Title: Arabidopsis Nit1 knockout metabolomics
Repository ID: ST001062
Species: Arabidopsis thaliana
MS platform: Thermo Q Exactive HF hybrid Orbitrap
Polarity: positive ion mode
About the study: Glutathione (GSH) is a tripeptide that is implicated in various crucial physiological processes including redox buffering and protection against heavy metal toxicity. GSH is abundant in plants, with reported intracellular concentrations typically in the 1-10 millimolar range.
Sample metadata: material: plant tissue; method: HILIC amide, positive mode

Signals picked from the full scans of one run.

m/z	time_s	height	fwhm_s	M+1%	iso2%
123.0653	483	2.4e6	3	-	-
285.1186	483	2.2e6	4	14	-
279.1191	483	2.0e6	4	-	-
372.0841	483	1.9e6	2	-	-
388.0580	483	1.7e6	2	-	-
263.1242	483	1.4e6	6	-	-
350.1020	483	1.3e6	3	-	-
381.0621	483	1.2e6	3	-	-
365.0880	483	1.2e6	3	-	-
377.1850	483	1.0e6	3	-	-
342.1398	483	9.2e5	3	-	-
105.0548	483	8.4e5	3	-	-
373.1909	483	8.4e5	3	-	-
370.1549	483	8.4e5	4	-	-
356.0773	484	6.5e6	3	10	18
294.1550	484	2.1e6	3	17	-
330.1763	484	1.6e6	4	14	-
301.0705	484	9.1e5	2	-	-
116.0710	484	2.7e6	3	-	-
212.0227	484	2.6e6	3	-	-
258.1186	484	2.0e6	4	-	-
243.1092	484	1.4e6	3	-	-
501.2450	484	1.0e6	4	28	-
330.1400	484	9.7e5	6	-	-
146.0813	485	5.6e6	3	6	-
233.0924	485	5.4e6	4	16	-
263.0742	485	2.6e6	3	9	-
248.1132	485	1.7e6	3	-	-
225.0430	485	1.3e6	4	-	-
192.0869	485	9.8e5	4	-	-
100.0758	485	7.3e6	8	-	-
192.0691	485	6.7e6	3	-	-
130.0693	485	2.6e6	1	-	-
395.1931	485	2.6e6	3	16	-
303.1379	485	2.1e6	4	16	-
174.0764	485	1.8e6	3	-	-
516.2447	485	9.1e5	3	37	-
280.0854	486	4.2e6	3	13	6
325.1432	486	1.0e6	2	-	-
408.1437	486	3.4e6	2	17	-
228.1711	486	1.5e6	3	-	-
240.2073	486	1.4e6	3	14	-
112.0755	486	1.2e6	3	-	-
324.1225	486	9.5e5	2	-	-
413.1059	486	8.6e5	2	-	-
413.1770	486	8.3e5	2	-	-
83.0605	486	4.2e6	3	5	-
74.0601	486	3.6e6	1	-	-
429.1331	486	3.4e6	2	19	-
254.0873	486	2.4e6	10	10	-
499.1962	486	1.9e6	2	-	-
375.1769	486	1.9e6	2	-	-
209.0845	486	1.9e6	3	17	-
134.0974	486	1.8e6	3	-	-
454.1863	486	1.7e6	2	-	-
113.0000	486	1.5e6	4	-	-
130.0632	486	1.1e6	3	-	-
160.0606	486	8.4e5	3	-	-
100.0758	487	7.4e6	3	-	-
303.1667	487	7.2e6	2	11	-
70.0653	487	3.0e6	2	-	-
545.2385	487	1.1e6	2	-	-
189.1236	487	5.6e6	3	8	-
287.0700	487	5.2e6	3	12	-
404.1768	487	3.2e6	4	17	-
230.1979	487	3.1e6	3	-	-
112.0871	487	1.7e6	4	-	-
200.1760	487	1.2e6	3	-	-
156.1496	487	8.4e5	3	-	-
112.0758	488	7.4e6	3	4	-
70.0652	488	5.3e6	2	-	-
357.2137	488	4.3e6	5	14	-
197.0899	488	4.2e6	4	8	-
176.1038	488	3.6e6	10	-	-
213.0639	488	3.5e6	4	7	8
171.0766	488	3.0e6	23	-	-
272.1608	488	2.9e6	3	14	-
84.0445	488	2.2e6	22	-	-
217.1185	488	2.0e6	3	-	-
510.2198	488	1.4e6	3	29	-
356.1192	488	1.3e6	6	-	-
158.0813	488	1.2e6	4	-	-
585.2660	488	1.2e6	3	-	-
121.0626	488	9.5e5	4	-	-
157.0973	488	8.4e5	4	-	-
118.0653	488	2.2e6	35	-	-
162.0950	489	1.7e6	3	-	-
88.0758	489	7.4e6	6	-	-
177.0871	489	6.6e6	3	7	-
187.1079	489	4.8e6	3	-	-
164.0707	489	2.9e6	3	-	-
306.1488	489	1.7e6	3	17	-
243.1091	489	1.5e6	3	-	-
249.1085	489	1.4e6	8	-	-
369.2138	489	1.4e6	3	22	-
306.0491	489	1.4e6	2	-	-
494.1871	489	1.1e6	3	-	-
592.2638	489	8.9e5	4	-	-
248.0321	489	8.2e5	3	-	-
219.0978	489	3.1e6	6	11	-
419.1453	489	1.8e6	2	-	-
446.1296	489	1.3e6	3	-	-
150.0762	489	9.0e5	5	-	-
216.0857	490	5.9e6	18	-	-
158.0272	490	5.2e6	18	-	-
163.1330	490	2.3e6	52	-	-
173.0924	490	4.9e6	4	11	-
229.1298	490	2.3e6	3	-	-
259.0929	490	1.2e6	4	-	-
184.0719	491	5.5e6	3	8	-
275.0167	491	2.4e6	6	8	-
278.1238	491	2.3e6	7	10	-
286.1417	491	2.0e6	4	10	-
229.0322	491	1.5e6	2	-	-
245.0060	491	1.2e6	3	-	-
286.0925	491	1.0e6	6	-	-
189.0395	491	9.0e5	2	-	-
319.0961	491	1.2e6	3	-	-
343.1980	491	8.9e5	6	-	-
121.0690	492	4.0e6	3	-	-
259.0428	492	2.1e6	7	14	-
277.1035	492	1.3e6	3	-	-
240.2074	492	8.8e5	3	-	-
74.0966	492	2.9e6	4	-	-
131.1293	492	1.1e6	5	-	-
256.2020	492	8.9e5	6	-	-
247.1292	493	1.8e6	3	-	-
116.0708	493	5.8e6	6	6	-
90.0551	493	4.2e6	7	-	-
129.0660	493	4.0e6	2	-	-
510.2201	493	3.1e6	3	27	-
261.1085	493	1.7e6	3	11	-
71.0493	493	9.1e5	3	-	-
314.1098	494	3.2e6	5	12	-
502.2628	494	1.7e6	2	24	-
118.0864	494	3.5e6	4	-	-
74.0965	494	2.9e6	4	6	-
100.0758	495	7.3e6	2	-	-
102.0551	496	3.7e6	4	-	-
64.0190	496	3.5e6	3	-	-
64.0201	496	2.2e6	3	-	-
214.0843	496	2.2e6	5	-	-
379.0640	496	1.2e6	2	-	-
363.0903	496	1.2e6	3	-	-
258.2177	496	1.2e6	3	-	-
73.0289	496	1.2e6	3	-	-
224.1131	496	5.0e6	6	9	-
143.1010	496	4.4e6	3	6	-
388.1355	496	3.9e6	3	18	-
170.1654	496	3.7e6	3	13	-
125.0711	496	1.9e6	5	-	-
257.1326	496	1.3e6	3	-	-
139.0867	496	9.4e5	5	-	-
164.0920	497	2.3e6	5	-	-
197.1731	497	2.0e6	89	-	-
70.0652	497	1.9e6	4	-	-
152.0568	497	1.6e6	3	-	-
289.1220	497	1.1e6	3	-	-
398.1298	497	9.8e5	3	-	-
370.1646	497	8.5e5	2	-	-
74.0965	497	2.9e6	2	-	-
118.0864	497	2.9e6	5	-	-
312.1306	497	1.9e6	3	18	-
421.1932	497	1.5e6	2	-	-
671.2662	497	8.1e5	3	-	-
100.0759	498	6.5e6	2	-	-
176.0919	498	4.0e6	5	9	-
251.1063	498	1.6e6	4	-	-
247.0927	498	1.5e6	3	18	-
145.0497	498	7.0e6	1	-	-
254.1138	498	3.1e6	4	14	-
233.1210	498	1.1e6	6	-	-
69.0337	499	2.2e6	2	-	-
284.0980	499	1.1e6	4	-	-
361.0704	499	1.0e6	3	-	-
263.0877	499	7.3e6	2	9	8
343.1239	499	6.7e6	4	15	2
163.0602	499	6.6e6	3	7	-
289.0921	499	5.6e6	3	13	-
198.0974	499	4.4e6	4	7	-
259.0816	499	2.7e6	4	15	-
400.1455	499	2.4e6	2	-	-
462.1822	499	2.3e6	4	24	-
342.1399	499	2.3e6	2	13	-
256.1022	499	2.3e6	3	-	-
90.0356	499	1.7e6	4	-	-
99.0442	499	1.6e6	6	-	-
527.1588	499	1.5e6	2	20	-
238.0923	499	1.5e6	3	8	-
289.0491	499	1.3e6	3	-	-
252.1081	499	1.2e6	7	-	-
109.0286	499	1.2e6	3	-	-
515.2606	499	1.2e6	3	23	-
274.0924	499	1.1e6	3	-	-
168.0657	499	1.1e6	2	-	-
90.0374	499	1.1e6	3	-	-
592.2091	499	1.1e6	2	-	-
115.0391	499	1.0e6	3	-	-
522.2034	499	9.8e5	2	-	-
517.2246	499	8.6e5	4	-	-
90.0551	500	2.9e6	10	-	-
307.1027	500	2.0e6	5	7	-
358.1348	500	1.5e6	3	20	-
272.1260	500	1.5e6	3	-	-
534.2036	500	1.4e6	2	23	-
210.0800	500	8.0e5	2	-	-
174.0876	500	4.5e6	4	-	-
234.0975	500	3.0e6	3	15	-
252.1444	500	2.6e6	2	-	-
263.1241	500	2.2e6	6	16	56
340.1243	500	2.1e6	5	17	-
388.1820	500	2.0e6	8	-	-
175.1190	500	1.9e6	5	-	-
246.1451	500	1.8e6	2	13	-
539.1590	500	9.5e5	3	-	-
298.1323	501	5.1e6	8	12	48
144.0657	501	4.3e6	4	7	-
504.1929	501	3.3e6	3	20	7
143.1545	501	3.1e6	3	8	-
157.0610	501	1.6e6	8	-	-
98.0602	501	1.6e6	11	-	-
261.1085	501	1.2e6	3	-	-
487.1560	501	8.5e5	3	-	-
330.1397	501	8.4e5	9	-	-
148.0792	502	3.2e6	3	7	-
130.0864	502	1.3e6	4	-	-
387.1622	502	9.6e5	2	-	-
294.1190	502	2.5e6	4	13	-
379.1039	502	1.5e6	2	-	-
354.0789	502	1.3e6	2	-	-
408.1142	502	9.9e5	2	-	-
550.1997	502	9.5e5	2	-	-
395.0777	502	8.8e5	2	-	-
275.1353	503	6.5e6	2	9	5
293.1169	503	6.4e6	3	-	-
195.0688	503	4.4e6	2	9	5
178.1076	503	1.9e6	2	-	-
231.1817	503	1.6e6	3	-	-
231.1708	503	1.3e6	3	-	-
230.0791	503	3.8e6	3	-	-
245.1135	503	3.6e6	2	12	-
337.1109	503	3.1e6	5	12	-
347.1565	503	2.4e6	2	13	-
175.0716	503	1.3e6	3	-	-
390.1612	503	1.3e6	2	17	-
153.0759	503	4.8e6	3	6	17
315.1288	503	2.5e6	3	6	-
353.0849	503	1.5e6	5	-	-
64.0309	503	1.4e6	3	-	-
360.1852	503	1.0e6	3	-	-
547.2176	503	1.0e6	2	-	-
462.1068	503	9.2e5	2	13	-
64.0320	503	8.1e5	3	-	-
100.0758	504	7.5e6	5	-	-
249.1084	504	6.8e6	5	11	1
117.0548	504	1.3e6	4	-	-
384.1804	504	9.8e5	3	-	-
257.1267	504	8.8e5	3	-	-
128.0707	504	3.2e6	6	8	-
74.0965	504	3.0e6	10	-	-
730.1678	504	1.8e6	3	36	-
370.0983	504	1.5e6	3	-	-
150.0763	504	1.0e6	3	-	-
173.0923	505	4.3e6	3	9	-
192.1002	505	2.0e6	3	-	-
141.0005	505	1.8e6	50	-	-
266.1238	505	1.1e6	8	11	-
229.0587	505	1.0e6	3	-	-
114.1027	506	1.3e6	1	-	-
100.0758	506	7.3e6	4	-	-
192.0868	506	4.6e6	2	-	-
118.0864	506	2.9e6	7	-	-
213.0848	506	1.0e6	3	-	-
128.1183	507	6.2e6	3	8	-
146.1420	507	5.5e6	3	8	-
180.0691	507	5.1e6	2	-	-
187.1079	507	2.9e6	2	-	-
114.1027	507	2.4e6	1	-	-
72.0809	507	2.1e6	2	-	-
74.0714	507	9.7e5	2	-	-
101.0710	507	5.8e6	2	-	-
280.0925	508	5.9e6	3	-	-
296.0661	508	5.6e6	2	-	-
402.2481	508	4.9e6	2	-	-
98.9844	508	1.8e6	2	-	-
184.0735	508	4.4e6	5	-	-
253.1174	508	3.1e6	5	-	-
263.2523	508	3.1e6	5	-	-
64.7770	509	2.3e6	5	-	-
64.7780	509	1.4e6	5	-	-
171.0766	509	6.7e6	4	-	-
393.1271	509	5.3e6	4	-	-
131.0472	509	4.3e6	5	-	-
253.1205	509	3.1e6	3	-	-
259.2533	509	3.0e6	4	-	-
98.9845	509	2.5e6	4	-	-
185.0324	509	1.7e6	5	-	-
169.0585	509	2.8e6	5	-	-
102.0551	510	5.9e6	6	-	-
293.1460	510	4.9e6	4	-	-
149.2798	510	2.8e6	5	-	-
144.9216	510	2.8e6	3	-	-
147.5676	510	2.7e6	3	-	-
131.8807	510	1.1e6	4	-	-
129.6431	510	1.1e6	5	-	-
135.0814	510	5.1e6	5	-	-
151.1015	510	8.9e5	3	-	-
128.2571	511	1.3e6	5	-	-
147.0448	511	3.6e6	6	-	-
129.0660	511	2.7e6	7	-	-
258.1891	511	2.2e6	2	-	-
130.0239	511	1.8e6	4	-	-
130.0778	511	1.4e6	3	-	-
356.1192	511	3.2e6	3	-	-
146.5874	511	2.8e6	5	-	-
259.2561	511	2.6e6	4	-	-
485.1619	511	2.6e6	2	-	-
147.5687	511	2.4e6	4	-	-
177.0397	511	2.3e6	2	-	-
130.0408	511	1.7e6	3	-	-
360.1418	511	1.6e6	3	-	-
130.4588	511	1.3e6	4	-	-
102.0744	511	1.0e6	8	-	-
147.0851	512	7.4e6	5	-	-
130.0446	512	5.1e6	7	-	-
130.0455	512	3.5e6	3	-	-
90.0551	512	1.9e6	20	-	-
147.0883	512	2.0e6	2	-	-
344.0914	513	5.9e6	4	15	-
117.0296	513	3.7e6	3	-	-
278.1169	513	2.5e6	4	-	-
258.2176	513	2.4e6	3	-	-
178.0590	513	1.8e6	3	-	-
353.1168	513	1.7e6	2	-	-
230.1865	513	1.5e6	2	-	-
212.1759	513	8.7e5	3	-	-
323.1312	514	5.1e6	3	-	-
147.1072	514	2.4e6	6	-	-
280.1393	514	1.5e6	6	-	-
83.0605	514	1.4e6	4	-	-
74.0238	514	1.0e6	1	-	-
147.0931	514	9.7e5	2	-	-
219.0978	514	5.5e6	3	8	-
244.1295	514	2.6e6	4	-	-
346.1251	514	1.6e6	3	-	-
457.1123	515	1.4e6	3	-	-
199.0925	515	1.1e6	6	-	-
256.1295	515	2.1e6	5	-	-
147.0459	515	1.1e6	5	-	-
286.2129	515	8.7e5	2	-	-
231.1454	516	7.4e6	3	10	-
199.0440	516	5.0e6	6	-	-
305.1347	516	4.4e6	5	-	-
215.0179	516	2.8e6	6	-	-
265.1032	516	2.7e6	4	-	-
142.0977	516	2.3e6	3	-	-
288.1417	516	2.2e6	3	-	-
271.1516	516	1.7e6	3	-	-
532.1598	516	1.3e6	3	-	-
194.1542	516	1.2e6	17	-	-
375.0988	516	1.8e6	5	-	-
439.1319	516	1.7e6	3	-	-
242.1867	516	1.2e6	2	-	-
172.0718	516	9.4e5	4	-	-
309.1157	517	4.9e6	3	-	-
276.1853	517	1.5e6	2	-	-
138.5964	517	1.1e6	3	-	-
134.9554	517	1.9e6	3	-	-
131.2066	517	1.7e6	3	-	-
132.6408	517	1.6e6	3	-	-
133.4827	517	1.4e6	4	-	-
99.0077	517	1.0e6	2	-	-
70.0289	518	5.4e6	4	-	-
98.0238	518	4.8e6	3	-	-
131.2047	518	1.8e6	3	-	-
155.0427	518	7.0e6	5	-	-
171.0168	518	4.2e6	4	-	-
175.1191	518	3.0e6	5	-	-
133.4848	518	1.5e6	4	-	-
360.1402	518	1.5e6	2	-	-
132.6388	518	1.4e6	3	-	-
202.1262	518	1.3e6	8	-	-
365.1056	518	1.1e6	5	-	-
383.1450	518	8.7e5	3	-	-
150.0762	519	5.2e6	4	-	-
157.0608	519	2.0e6	5	-	-
475.1770	519	1.4e6	3	-	-
144.0658	519	8.1e5	4	-	-
163.0714	519	2.5e6	4	-	-
233.1129	519	1.1e6	2	-	-
385.1288	519	4.6e6	3	15	-
421.1028	519	1.7e6	2	-	-
100.1122	519	9.2e5	7	-	-
87.0633	520	2.0e6	3	-	-
280.1141	520	1.6e6	3	-	-
145.8851	520	1.6e6	3	-	-
150.2847	520	1.5e6	2	-	-
148.5586	520	8.8e5	4	-	-
149.0576	520	5.0e6	3	-	-
131.0341	520	2.6e6	2	-	-
